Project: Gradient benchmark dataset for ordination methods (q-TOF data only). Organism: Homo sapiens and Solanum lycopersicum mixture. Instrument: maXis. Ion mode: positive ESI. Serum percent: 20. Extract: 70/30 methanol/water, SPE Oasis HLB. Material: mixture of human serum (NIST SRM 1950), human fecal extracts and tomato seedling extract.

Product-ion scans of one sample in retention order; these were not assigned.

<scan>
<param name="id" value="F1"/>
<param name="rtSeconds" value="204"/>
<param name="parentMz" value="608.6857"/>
<mass_to_charge>89.0596 133.0887 144.0786 166.0925 175.0976 177.1149 178.1171 180.1027 199.0975 221.1422 239.1470 283.1814 287.1507 309.1924 361.1880 482.2697 567.3298 569.3154</mass_to_charge>
<ab>19 100 24 12 13 91 12 26 13 29 13 27 13 15 11 18 12 13</ab>
</scan>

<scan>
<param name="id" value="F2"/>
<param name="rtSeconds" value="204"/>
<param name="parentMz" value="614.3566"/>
<mass_to_charge>89.0611 122.0686 133.0877 144.0776 146.0946 177.1169 178.1178 180.1048 188.1037 204.0765 221.1395 251.0859 283.1814 349.1884 393.2150 507.2850 569.3258 614.3573</mass_to_charge>
<ab>24 12 50 11 10 100 24 12 19 10 18 13 19 10 13 13 12 18</ab>
</scan>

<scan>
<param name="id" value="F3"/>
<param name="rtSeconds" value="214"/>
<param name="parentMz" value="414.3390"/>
<mass_to_charge>98.0992 112.0770 124.1139 133.0674 147.1228 161.1414 213.1671 223.0931 251.0932 256.2126 259.1298 273.2350 331.2310 355.1041 396.3318 398.3485 412.3313 414.3420</mass_to_charge>
<ab>1 2 1 1 1 1 1 1 1 1 1 1 1 1 1 1 1 100</ab>
</scan>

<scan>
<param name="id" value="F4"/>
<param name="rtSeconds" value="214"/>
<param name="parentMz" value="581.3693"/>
<mass_to_charge>220.1026 271.0650 298.1732 299.1796 300.1890 350.2301 394.2144 408.2409 422.2513 423.2575 424.2650 425.2665 436.1814 437.1772 454.1935 547.3319 548.3401 549.3568</mass_to_charge>
<ab>9 11 16 42 15 11 14 10 94 100 71 20 37 12 9 11 16 17</ab>
</scan>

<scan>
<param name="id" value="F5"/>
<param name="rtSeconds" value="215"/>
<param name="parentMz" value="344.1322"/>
<mass_to_charge>105.0347 164.0695 165.0718 166.0802 167.0789 183.0850 193.0720 194.0273 194.1028 201.0496 202.0521 203.0439 205.0561 218.0244 229.0480 260.0452 265.1567 344.1346</mass_to_charge>
<ab>11 5 13 42 5 5 5 6 16 100 11 12 4 5 4 8 5 28</ab>
</scan>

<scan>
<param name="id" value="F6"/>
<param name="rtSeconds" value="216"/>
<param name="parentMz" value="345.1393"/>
<mass_to_charge>165.0723 166.0792 167.0822 201.0495 202.0534 203.0451</mass_to_charge>
<ab>29 55 7 100 15 23</ab>
</scan>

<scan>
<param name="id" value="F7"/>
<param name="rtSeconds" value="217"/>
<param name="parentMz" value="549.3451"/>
<mass_to_charge>126.0910 166.0889 299.1786 300.1839 301.1937 302.1964 424.2635 425.2679 426.2802 427.2821 549.3502</mass_to_charge>
<ab>4 8 45 19 100 15 92 26 84 21 72</ab>
</scan>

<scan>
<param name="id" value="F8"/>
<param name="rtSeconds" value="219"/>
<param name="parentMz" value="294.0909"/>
<mass_to_charge>142.0469 149.0184 150.0201 151.0143 156.0864 157.0926 166.0431 168.0980 170.0618 177.0115 184.0798 185.0833 192.0212 192.0596 220.0556 222.0561 248.0500 294.0947</mass_to_charge>
<ab>9 100 14 15 10 10 11 7 8 18 9 20 8 14 88 10 13 10</ab>
</scan>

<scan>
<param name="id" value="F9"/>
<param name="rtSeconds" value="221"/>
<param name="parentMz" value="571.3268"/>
<mass_to_charge>148.0743 202.0819 277.1716 300.1807 315.1674 321.1589 322.1284 322.1672 323.1743 324.1754 327.1683 402.2568 404.2640 446.2440 447.2509 448.2631 449.2689 571.3326</mass_to_charge>
<ab>44 16 9 8 11 82 11 98 59 22 9 14 8 88 75 71 21 100</ab>
</scan>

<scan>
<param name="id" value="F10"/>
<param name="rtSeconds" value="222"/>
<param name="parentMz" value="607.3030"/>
<mass_to_charge>146.0599 180.1000 202.0842 315.0446 321.1612 322.1694 323.1773 324.1753 446.2437 447.2489 448.2603 449.2654 452.2176 480.1309 481.1368 482.1509 571.3282 572.3357</mass_to_charge>
<ab>14 8 15 9 40 34 29 10 57 37 56 15 10 36 10 9 100 30</ab>
</scan>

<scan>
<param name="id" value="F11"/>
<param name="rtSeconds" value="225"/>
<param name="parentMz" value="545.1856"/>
<mass_to_charge>145.1045 181.0819 257.0467 269.0554 270.0481 299.0763 299.1765 300.1854 377.1038 389.1017 390.1251 424.2638 425.2700 509.1631 510.1683 527.1743 543.3215 545.1786</mass_to_charge>
<ab>5 6 8 7 5 6 34 100 7 18 8 9 13 16 7 10 6 13</ab>
</scan>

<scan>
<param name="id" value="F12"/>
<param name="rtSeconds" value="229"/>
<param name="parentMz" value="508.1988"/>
<mass_to_charge>133.0640 134.0690 145.1011 153.0546 165.0563 166.0562 173.1353 188.0693 232.0997 233.1119 273.2240 274.2287 285.1136 286.1154 303.1221 304.1257 428.3157 446.3257</mass_to_charge>
<ab>55 7 7 13 100 12 11 15 9 10 14 12 80 19 17 11 9 13</ab>
</scan>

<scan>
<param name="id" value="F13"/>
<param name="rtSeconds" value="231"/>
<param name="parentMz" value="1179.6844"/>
<mass_to_charge>187.1482 191.1414 235.1347 247.1663 259.1674 391.3004 409.3098 419.2947 435.2885 437.3056 438.3113 453.3019 455.3159 456.3182 465.2980 471.3083 481.2941 499.3039</mass_to_charge>
<ab>24 16 19 19 18 43 34 29 25 77 23 44 100 18 17 27 42 23</ab>
</scan>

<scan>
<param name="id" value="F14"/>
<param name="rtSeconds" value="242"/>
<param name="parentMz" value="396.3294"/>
<mass_to_charge>105.0681 121.1005 135.0839 137.0980 148.0785 150.0673 158.1062 164.1472 186.1158 221.1560 257.1741 278.1007 337.1501 337.2007 339.2190 354.0170 372.1594 396.3279</mass_to_charge>
<ab>3 3 2 2 2 2 2 2 2 2 2 2 2 3 2 2 2 100</ab>
</scan>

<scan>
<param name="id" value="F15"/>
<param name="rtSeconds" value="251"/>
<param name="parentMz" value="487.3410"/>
<mass_to_charge>147.1187 149.1326 161.0974 161.1329 165.0900 179.1085 271.2068 272.2088 273.2259 355.2581 381.2775 382.2819 410.3051 411.3055 428.3157 429.3194 430.3206 470.3308</mass_to_charge>
<ab>4 5 12 29 9 5 78 16 7 4 44 8 46 11 100 25 6 15</ab>
</scan>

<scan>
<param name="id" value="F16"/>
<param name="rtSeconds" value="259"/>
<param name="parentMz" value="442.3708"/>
<mass_to_charge>119.0833 121.0646 136.0784 136.1196 235.0695 240.9106 249.1674 262.1446 286.1541 287.1794 288.1774 297.1195 315.1669 316.1714 335.1930 425.2391 440.2447 442.3678</mass_to_charge>
<ab>5 5 5 5 4 5 5 5 5 11 5 5 16 5 5 5 4 100</ab>
</scan>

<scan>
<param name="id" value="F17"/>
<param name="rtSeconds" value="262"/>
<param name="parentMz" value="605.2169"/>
<mass_to_charge>289.1577 315.0519 406.0927 407.0949 478.1214 479.1179 480.1300 481.1366 482.1405</mass_to_charge>
<ab>5 25 8 4 4 8 100 31 7</ab>
</scan>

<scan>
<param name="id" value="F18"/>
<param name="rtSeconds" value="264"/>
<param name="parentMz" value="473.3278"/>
<mass_to_charge>131.0835 149.0958 161.1330 163.1122 173.1300 255.2108 256.2153 273.2215 274.2242 385.3089 386.3147 396.3265 397.3294 414.3365 415.3401 456.3485 457.3520 473.3283</mass_to_charge>
<ab>6 17 25 11 5 30 6 93 19 35 7 17 5 100 23 12 7 13</ab>
</scan>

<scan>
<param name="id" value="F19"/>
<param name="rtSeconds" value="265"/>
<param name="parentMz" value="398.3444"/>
<mass_to_charge>98.0965 398.3410</mass_to_charge>
<ab>1 100</ab>
</scan>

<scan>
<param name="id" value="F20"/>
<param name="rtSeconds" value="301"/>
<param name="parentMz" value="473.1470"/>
<mass_to_charge>121.0994 131.0864 137.0563 147.0727 149.0926 157.0952 161.1311 173.1367 183.1131 185.1259 213.1649 217.1561 255.2175 281.2213 361.1352 454.2880 455.3008 473.1423</mass_to_charge>
<ab>4 4 4 3 5 4 5 3 4 4 4 3 3 3 10 6 3 100</ab>
</scan>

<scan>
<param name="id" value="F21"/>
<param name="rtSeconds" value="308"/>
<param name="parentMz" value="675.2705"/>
<mass_to_charge>414.3059 461.1928 495.1643 498.1874 555.1898 556.2054 557.1810 573.2134 617.2183 643.2322 644.2407 645.2448 646.2393 660.1823 660.2397 661.2411 662.2479 675.2668</mass_to_charge>
<ab>1 2 2 2 6 2 2 2 2 5 5 6 3 3 17 8 3 100</ab>
</scan>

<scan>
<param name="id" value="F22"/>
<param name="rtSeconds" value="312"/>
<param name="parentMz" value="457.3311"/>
<mass_to_charge>135.1189 144.0773 149.0982 153.0569 159.1161 165.0910 171.1100 173.1342 174.1429 184.0718 188.1513 201.0961 210.0914 215.1761 337.1122 339.2222 419.3381 457.3289</mass_to_charge>
<ab>7 5 6 5 9 14 5 5 5 5 7 6 6 6 6 5 5 100</ab>
</scan>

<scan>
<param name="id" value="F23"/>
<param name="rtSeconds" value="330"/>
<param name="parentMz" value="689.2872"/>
<mass_to_charge>299.1133 497.1919 556.1830 557.2067 602.0311 630.2258 643.2349 645.2389 657.2507 658.2616 659.2659 660.2545 671.2762 672.2315 672.2793 673.2617 674.2631 689.2841</mass_to_charge>
<ab>3 4 3 6 3 4 3 4 11 18 10 6 16 4 8 4 4 100</ab>
</scan>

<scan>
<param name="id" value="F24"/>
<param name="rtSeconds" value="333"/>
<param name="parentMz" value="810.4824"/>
<mass_to_charge>147.1185 178.0854 189.1620 191.1796 196.0961 201.1636 205.1934 254.1201 261.1842 289.2144 316.2835 336.1088 354.1201 355.1196 372.1305 439.3506 526.2242 810.4769</mass_to_charge>
<ab>6 6 5 6 36 5 10 5 12 5 6 5 100 7 36 6 5 37</ab>
</scan>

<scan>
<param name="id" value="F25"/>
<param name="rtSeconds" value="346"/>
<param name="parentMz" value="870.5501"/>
<mass_to_charge>216.0632 254.2524 285.2419 286.2494 287.2465 365.2084 408.2522 409.2560 426.2631 427.2705 437.2000 448.2463</mass_to_charge>
<ab>8 11 100 18 5 13 22 5 42 8 4 5</ab>
</scan>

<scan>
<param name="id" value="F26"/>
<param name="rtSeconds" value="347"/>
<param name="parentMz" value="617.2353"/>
<mass_to_charge>182.9995 201.0090 242.9819 264.9715 282.9809 300.9921 301.9914 317.1810 318.1905 335.1855 357.0177 375.0273 455.9880 477.9928 540.0033 558.0181 599.2189 617.2292</mass_to_charge>
<ab>6 9 5 18 37 51 5 34 9 13 7 10 6 6 12 5 7 100</ab>
</scan>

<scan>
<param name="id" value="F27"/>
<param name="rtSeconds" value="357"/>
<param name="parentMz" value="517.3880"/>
<mass_to_charge>121.1065 149.1373 175.1479 179.0818 184.0727 185.0794 215.9994 235.1232 249.0340 311.2602 329.2502 331.1020 331.2588 414.2308 449.2624 487.3708 515.3736 517.3837</mass_to_charge>
<ab>5 7 5 4 34 7 5 5 4 7 5 5 5 5 5 9 17 100</ab>
</scan>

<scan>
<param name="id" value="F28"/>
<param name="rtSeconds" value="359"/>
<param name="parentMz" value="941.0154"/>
<mass_to_charge>129.1037 187.1084 188.1129 209.0938 242.1868 298.1383 316.1496 499.2933 720.3593</mass_to_charge>
<ab>13 100 12 12 6 6 5 5 4</ab>
</scan>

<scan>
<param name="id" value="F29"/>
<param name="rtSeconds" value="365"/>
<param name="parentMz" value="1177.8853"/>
<mass_to_charge>339.2695 357.2799 358.2831 375.2908 785.5941 786.5980</mass_to_charge>
<ab>6 100 25 16 10 5</ab>
</scan>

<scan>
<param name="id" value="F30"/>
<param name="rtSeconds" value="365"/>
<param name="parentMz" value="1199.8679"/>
<mass_to_charge>415.2827 416.2861 433.2926 807.5727 808.5770</mass_to_charge>
<ab>100 25 7 12 6</ab>
</scan>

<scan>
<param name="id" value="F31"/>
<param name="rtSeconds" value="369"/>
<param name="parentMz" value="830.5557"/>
<mass_to_charge>216.0643 268.2667 299.2584 300.2615 379.2284 422.2708 423.2691 440.2811 441.2856 473.3317</mass_to_charge>
<ab>5 9 100 16 5 14 6 37 10 6</ab>
</scan>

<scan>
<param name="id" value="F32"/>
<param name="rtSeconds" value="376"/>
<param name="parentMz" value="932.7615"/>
<mass_to_charge>102.0552 129.1007 187.1070 188.1128 209.0946 290.0808 298.1434 316.1514 481.2790 499.2847 500.2188</mass_to_charge>
<ab>5 13 100 10 6 4 6 8 4 6 6</ab>
</scan>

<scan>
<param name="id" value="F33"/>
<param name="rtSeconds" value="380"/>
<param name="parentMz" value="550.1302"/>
<mass_to_charge>136.9349 146.1025 154.9426 172.9529 190.9624 197.9757 203.1830 210.9704 228.9890 246.9914 351.9580 417.1799 435.1808 453.1924 454.2009 475.9941 478.2263 540.0093</mass_to_charge>
<ab>31 18 33 24 38 15 18 36 55 23 16 42 100 49 21 22 49 25</ab>
</scan>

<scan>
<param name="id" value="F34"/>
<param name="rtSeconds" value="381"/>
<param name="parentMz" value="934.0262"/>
<mass_to_charge>129.0995 171.1126 187.1080 203.1376 242.1505 260.1615 274.0850 299.2627 343.1430 359.2366 371.1400 456.2295 484.2231 485.2229 494.3231 597.3084 598.3030 737.3582</mass_to_charge>
<ab>18 32 98 17 15 19 25 26 24 18 100 39 95 27 15 56 15 23</ab>
</scan>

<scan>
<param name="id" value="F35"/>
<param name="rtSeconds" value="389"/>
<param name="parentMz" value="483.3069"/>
<mass_to_charge>97.0325 109.1043 131.0817 151.0782 152.0848 165.0941 184.0735 189.1340 190.0969 191.1799 192.1105 233.1568 270.9434 279.2262 333.2411 334.2407 481.2868 483.3088</mass_to_charge>
<ab>5 6 8 21 5 7 41 6 6 6 6 7 5 5 41 5 5 100</ab>
</scan>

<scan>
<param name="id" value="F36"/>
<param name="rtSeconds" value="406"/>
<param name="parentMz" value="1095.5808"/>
<mass_to_charge>191.0015 239.2378 313.2738 537.3032 538.3056 539.2895 540.2928 541.2911</mass_to_charge>
<ab>5 30 11 20 9 100 27 7</ab>
</scan>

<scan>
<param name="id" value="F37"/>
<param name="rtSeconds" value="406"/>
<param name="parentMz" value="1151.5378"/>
<mass_to_charge>155.0691 595.2463 596.2502 597.2487 613.2544</mass_to_charge>
<ab>6 100 22 8 11</ab>
</scan>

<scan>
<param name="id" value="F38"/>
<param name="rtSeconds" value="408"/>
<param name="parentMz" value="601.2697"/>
<mass_to_charge>95.0871 98.9847 135.1170 155.0085 173.0216 247.2445 265.2534 270.9865 339.2908 340.2924 601.2654</mass_to_charge>
<ab>5 5 6 19 6 5 7 6 100 17 88</ab>
</scan>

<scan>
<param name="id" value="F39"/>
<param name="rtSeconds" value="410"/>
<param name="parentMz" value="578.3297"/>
<mass_to_charge>123.1162 179.0446 184.0702 203.1061 216.9834 230.9936 240.1008 249.0141 311.1759 313.1986 315.1955 331.2166 341.0507 344.2934 353.2683 354.2708 395.2826 537.2671</mass_to_charge>
<ab>10 21 26 9 8 24 20 12 9 15 9 19 18 21 100 21 11 10</ab>
</scan>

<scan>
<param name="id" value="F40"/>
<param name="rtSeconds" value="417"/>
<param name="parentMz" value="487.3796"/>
<mass_to_charge>95.0858 98.9854 137.0604 155.0141 159.1066 163.1366 184.0771 234.2175 261.1978 307.1635 313.2753 314.2807 315.2643 323.2011 326.2982 349.2365 401.1729 487.3763</mass_to_charge>
<ab>5 5 8 5 7 5 5 5 5 5 43 15 5 6 6 6 5 100</ab>
</scan>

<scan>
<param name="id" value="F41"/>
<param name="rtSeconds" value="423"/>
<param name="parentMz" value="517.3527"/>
<mass_to_charge>86.1009 104.1073 145.0508 146.9815 156.1369 184.0734 286.0202 313.2740 314.2769 415.2225 459.2484 460.2532 478.3219 515.3654 517.3504</mass_to_charge>
<ab>4 37 4 23 7 20 4 25 6 4 100 23 7 8 77</ab>
</scan>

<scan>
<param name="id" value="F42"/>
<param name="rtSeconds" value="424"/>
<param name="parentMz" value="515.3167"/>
<mass_to_charge>104.1072 146.9827 184.0742 216.9793 313.2747 459.2486 460.2517 478.3279</mass_to_charge>
<ab>41 19 7 5 31 100 4 12</ab>
</scan>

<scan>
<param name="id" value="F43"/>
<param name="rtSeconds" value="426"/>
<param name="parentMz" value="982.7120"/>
<mass_to_charge>104.1063 184.0736 459.2486 460.2513 478.3287 496.3389 497.3417 498.3462 518.3218 519.3229</mass_to_charge>
<ab>30 36 41 9 6 88 29 7 100 27</ab>
</scan>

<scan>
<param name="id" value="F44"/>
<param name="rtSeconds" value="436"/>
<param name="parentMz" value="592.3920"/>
<mass_to_charge>115.0863 182.0919 199.1191 217.1294 218.1319 261.0902 320.1354 592.3861</mass_to_charge>
<ab>5 11 12 100 8 7 6 39</ab>
</scan>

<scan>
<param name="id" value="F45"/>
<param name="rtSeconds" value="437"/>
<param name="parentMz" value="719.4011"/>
<mass_to_charge>97.0279 147.1155 149.0974 184.0755 199.0295 243.0872 251.1251 307.2306 308.2346 393.2849 394.2578 469.2038 469.2807 470.2165 491.2638 492.2636 557.3611 719.3981</mass_to_charge>
<ab>2 2 2 2 2 2 2 2 2 2 2 9 2 2 35 5 2 100</ab>
</scan>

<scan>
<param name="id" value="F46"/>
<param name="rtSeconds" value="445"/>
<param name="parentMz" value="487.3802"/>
<mass_to_charge>121.1053 150.9468 184.0705 186.9464 204.9787 206.9735 209.0795 242.9894 260.1931 319.1969 337.2063 368.2632 401.1717 419.1772 471.3392 473.1919 485.3631 487.3770</mass_to_charge>
<ab>10 13 12 7 12 8 7 8 7 8 23 7 10 9 8 10 56 100</ab>
</scan>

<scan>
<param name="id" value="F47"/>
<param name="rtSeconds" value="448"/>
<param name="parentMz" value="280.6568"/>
<mass_to_charge>86.0991 104.1078 112.9918 118.9217 124.9997 131.0020 136.9316 149.0097 154.9405 162.9472 172.9540 180.9587 184.0739 190.9641 198.9702 210.9710 216.9808 228.9798</mass_to_charge>
<ab>10 58 16 9 23 15 18 8 11 15 25 12 100 26 16 11 39 16</ab>
</scan>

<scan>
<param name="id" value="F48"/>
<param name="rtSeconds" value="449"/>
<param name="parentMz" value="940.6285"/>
<mass_to_charge>104.1066 184.0733 339.2941 485.2641 486.2690 487.2744 504.3465 522.3576 523.3622 524.3646 544.3384 545.3411 546.3495 593.2689 594.2625</mass_to_charge>
<ab>43 34 6 60 10 6 12 100 25 5 93 33 6 5 4</ab>
</scan>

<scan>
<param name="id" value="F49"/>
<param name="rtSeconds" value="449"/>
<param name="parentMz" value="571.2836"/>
<mass_to_charge>112.0766 166.0868 184.0731 192.1019 201.0549 225.0538 251.0716 255.0661 310.1442 336.1618 338.1393 345.1121 373.1079 401.1062 458.1964 459.2015 486.1909 487.1942</mass_to_charge>
<ab>23 20 34 55 56 25 22 18 44 31 53 19 54 17 24 14 100 26</ab>
</scan>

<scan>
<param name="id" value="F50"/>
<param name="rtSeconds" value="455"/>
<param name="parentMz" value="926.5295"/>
<mass_to_charge>171.1118 183.1479 211.1421 260.1608 274.0893 343.1475 371.1403 372.1429 456.2258 484.2226 485.2317 597.3066 598.3090 599.3137 668.3428 669.3530 739.3891 810.4214</mass_to_charge>
<ab>17 13 14 14 22 22 80 15 26 100 36 48 16 12 27 13 12 18</ab>
</scan>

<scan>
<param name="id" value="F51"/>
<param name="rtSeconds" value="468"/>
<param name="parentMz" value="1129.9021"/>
<mass_to_charge>149.1364 155.0721 173.0801 177.1649 195.1315 209.1547 231.2127 245.2296 249.1786 277.2113 303.2260 323.2722 324.2746 341.2818 342.2833 359.2932 360.2991 727.5114</mass_to_charge>
<ab>6 5 5 7 7 5 5 6 8 7 7 18 6 30 10 100 26 8</ab>
</scan>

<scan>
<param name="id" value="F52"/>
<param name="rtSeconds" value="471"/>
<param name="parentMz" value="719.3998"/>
<mass_to_charge>109.1040 133.0975 243.0794 249.1069 251.1216 368.1904 369.1802 371.1944 441.1770 442.1835 469.2005 491.2613 519.2952 520.2967 539.3894 717.2846 717.3831 719.3953</mass_to_charge>
<ab>3 3 3 4 3 3 3 4 20 5 7 11 8 4 3 4 28 100</ab>
</scan>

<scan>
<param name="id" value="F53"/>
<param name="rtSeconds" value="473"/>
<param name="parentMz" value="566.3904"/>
<mass_to_charge>146.0589 165.0920 166.0953 177.0900 191.1055 205.1237 427.3553 428.3599</mass_to_charge>
<ab>4 100 16 4 4 6 13 5</ab>
</scan>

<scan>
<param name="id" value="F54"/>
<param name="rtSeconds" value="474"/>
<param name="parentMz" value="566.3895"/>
<mass_to_charge>165.0914 166.0943 205.1224 427.3568 428.3603</mass_to_charge>
<ab>100 11 7 11 4</ab>
</scan>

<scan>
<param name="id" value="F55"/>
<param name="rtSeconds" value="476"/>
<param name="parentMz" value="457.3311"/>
<mass_to_charge>96.0554 99.0393 105.0684 107.0809 116.0668 123.0404 133.1033 137.0953 149.0954 165.0901 166.0765 175.1180 189.0979 203.1145 213.1667 321.2724 455.3191 457.3283</mass_to_charge>
<ab>7 9 9 11 9 9 7 13 15 17 7 7 7 10 8 10 7 100</ab>
</scan>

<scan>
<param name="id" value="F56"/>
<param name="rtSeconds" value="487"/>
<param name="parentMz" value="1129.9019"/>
<mass_to_charge>323.2735 341.2840 359.2946 360.2978</mass_to_charge>
<ab>5 15 100 25</ab>
</scan>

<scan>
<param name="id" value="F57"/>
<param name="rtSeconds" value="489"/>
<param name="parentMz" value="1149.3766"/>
<mass_to_charge>177.1650 249.1841 263.1992 341.2842 357.2784 359.2959 360.2981 399.2869 400.2912 755.5302 756.5305 757.5339 773.5405 774.5435 791.5527 1114.8171</mass_to_charge>
<ab>5 5 4 8 6 82 17 100 20 24 16 6 13 6 6 4</ab>
</scan>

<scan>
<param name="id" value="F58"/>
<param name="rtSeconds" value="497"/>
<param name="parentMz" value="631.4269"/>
<mass_to_charge>253.1113 269.1090 271.1225 287.1212 319.2276 323.1884 335.1945 335.2490 336.1939 336.2599 337.1036 353.1997 354.2049 355.2119 371.2092 372.2144 377.2180 629.3003</mass_to_charge>
<ab>12 7 15 4 20 6 25 6 7 5 6 100 25 7 14 7 4 11</ab>
</scan>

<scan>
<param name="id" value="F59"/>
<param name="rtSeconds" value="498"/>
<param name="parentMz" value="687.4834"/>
<mass_to_charge>319.2248 320.2311 331.2296 353.1987 391.1843 391.2468 392.2499</mass_to_charge>
<ab>54 12 4 5 7 100 24</ab>
</scan>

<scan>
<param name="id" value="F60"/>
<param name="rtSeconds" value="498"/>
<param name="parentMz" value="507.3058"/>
<mass_to_charge>129.0723 174.8987 185.0797 204.9785 242.9884 244.0784 248.1907 251.1348 259.1321 291.1697 330.2435 331.2353 348.2029 348.2527 349.2515 363.1735 389.3433 491.2987</mass_to_charge>
<ab>5 6 6 7 5 5 6 7 6 6 26 7 7 100 11 7 6 6</ab>
</scan>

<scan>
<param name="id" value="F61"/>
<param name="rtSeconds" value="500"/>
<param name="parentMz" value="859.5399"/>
<mass_to_charge>138.0571 148.0881 204.1027 216.8919 248.2150 290.1749 293.2145 301.1437 310.1029 313.2679 422.3270 433.3328 507.2773 549.1500 576.1514 698.4766 817.4531 859.5382</mass_to_charge>
<ab>1 1 1 1 2 1 1 1 1 2 1 1 1 1 1 1 1 100</ab>
</scan>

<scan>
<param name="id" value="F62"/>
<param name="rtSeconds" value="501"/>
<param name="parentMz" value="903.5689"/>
<mass_to_charge>123.1178 133.0850 169.0319 186.0833 219.0168 237.0296 292.2408 363.1472 366.2090 401.2471 446.1458 455.3217 471.3381 498.3305 530.1891 574.3479 710.4774 903.5641</mass_to_charge>
<ab>1 2 2 1 2 2 2 1 1 2 2 1 3 2 2 1 1 100</ab>
</scan>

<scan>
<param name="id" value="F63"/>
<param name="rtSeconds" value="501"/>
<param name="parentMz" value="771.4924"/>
<mass_to_charge>155.0702 167.0731 297.0688 337.1785 353.1927 354.2034 376.2836 391.2381 397.2693 398.2328 398.2843 415.2841 416.2796 427.3479 471.3498 473.2728 477.2885 771.4872</mass_to_charge>
<ab>2 2 2 3 3 2 2 2 16 2 3 4 3 2 2 2 2 100</ab>
</scan>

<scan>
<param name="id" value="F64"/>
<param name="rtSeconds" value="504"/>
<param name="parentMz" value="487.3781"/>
<mass_to_charge>95.0864 162.0840 175.1182 189.1674 232.0617 250.0723 251.0768 321.2762 337.2668 342.3066 343.3222 380.1817 388.2513 431.2379 449.2617 470.2085 485.3517 487.3758</mass_to_charge>
<ab>1 2 2 2 4 20 5 2 2 2 2 2 2 3 3 2 3 100</ab>
</scan>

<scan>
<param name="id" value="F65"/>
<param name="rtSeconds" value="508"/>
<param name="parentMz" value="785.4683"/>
<mass_to_charge>107.0910 125.0643 184.0774 204.0973 285.0966 309.1750 351.2591 361.2856 414.3072 431.2419 447.2433 449.2486 457.2430 457.3288 727.4630 728.4617 751.5037 785.4646</mass_to_charge>
<ab>1 1 6 1 1 1 3 2 1 1 2 2 1 8 3 2 1 100</ab>
</scan>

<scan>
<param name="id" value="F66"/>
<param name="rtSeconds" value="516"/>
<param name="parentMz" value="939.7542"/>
<mass_to_charge>339.2213 357.2317 358.2358 375.2424 639.4872 640.4902 641.4929</mass_to_charge>
<ab>16 46 9 12 100 39 9</ab>
</scan>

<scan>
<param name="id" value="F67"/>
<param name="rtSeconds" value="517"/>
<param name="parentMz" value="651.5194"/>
<mass_to_charge>323.2551 351.2503 352.2534</mass_to_charge>
<ab>12 100 23</ab>
</scan>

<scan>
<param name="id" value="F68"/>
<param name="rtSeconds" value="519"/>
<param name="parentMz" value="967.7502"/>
<mass_to_charge>339.2213 357.2319 358.2359 375.2427 639.4889 640.4890 667.4810 668.4830 669.4870</mass_to_charge>
<ab>17 56 11 16 30 12 100 37 8</ab>
</scan>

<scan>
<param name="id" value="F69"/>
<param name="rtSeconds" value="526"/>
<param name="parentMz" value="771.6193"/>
<mass_to_charge>277.1486 321.2833 337.2718 339.1360 373.2209 379.2482 405.2412 455.3213 456.3183 457.3292 458.2886 458.3340</mass_to_charge>
<ab>5 4 6 4 7 5 4 10 10 100 6 22</ab>
</scan>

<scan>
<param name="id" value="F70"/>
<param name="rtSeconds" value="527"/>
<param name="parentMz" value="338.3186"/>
<mass_to_charge>254.2923 268.3000 269.3052 338.3162</mass_to_charge>
<ab>5 100 22 36</ab>
</scan>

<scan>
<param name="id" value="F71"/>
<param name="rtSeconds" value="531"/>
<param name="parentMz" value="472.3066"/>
<mass_to_charge>132.0443 134.0620 135.1148 153.0451 160.0406 178.0507 192.0596 196.0606 197.0688 220.0569 238.0714 242.1157 316.3073 372.2516 373.2595 454.2940 469.3258 472.3036</mass_to_charge>
<ab>4 10 5 5 15 48 4 100 7 6 11 8 4 8 5 6 5 15</ab>
</scan>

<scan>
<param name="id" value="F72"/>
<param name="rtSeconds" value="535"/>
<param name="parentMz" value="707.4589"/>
<mass_to_charge>103.0361 119.0808 139.0284 177.0967 184.0714 193.1228 263.1967 303.1945 321.2503 335.2518 405.2699 411.2641 429.2328 574.2545 649.4542 705.4258 705.4969 707.4534</mass_to_charge>
<ab>4 3 3 6 6 4 3 3 4 3 4 4 4 3 3 4 5 100</ab>
</scan>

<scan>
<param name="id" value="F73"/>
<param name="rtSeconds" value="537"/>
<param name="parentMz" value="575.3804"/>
<mass_to_charge>116.1079 159.0111 165.0970 191.0209 199.1383 235.1660 239.0874 255.1305 333.2059 359.2532 395.3495 416.2269 469.1494 517.3663 518.3773 519.3738 529.2122 575.3774</mass_to_charge>
<ab>1 1 1 1 1 1 2 1 1 1 1 1 1 12 4 2 1 100</ab>
</scan>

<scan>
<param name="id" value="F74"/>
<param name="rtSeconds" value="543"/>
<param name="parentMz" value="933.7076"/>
<mass_to_charge>337.2055 355.2157 356.2191 373.2271 635.4558 636.4587 637.4626</mass_to_charge>
<ab>7 26 5 9 100 36 8</ab>
</scan>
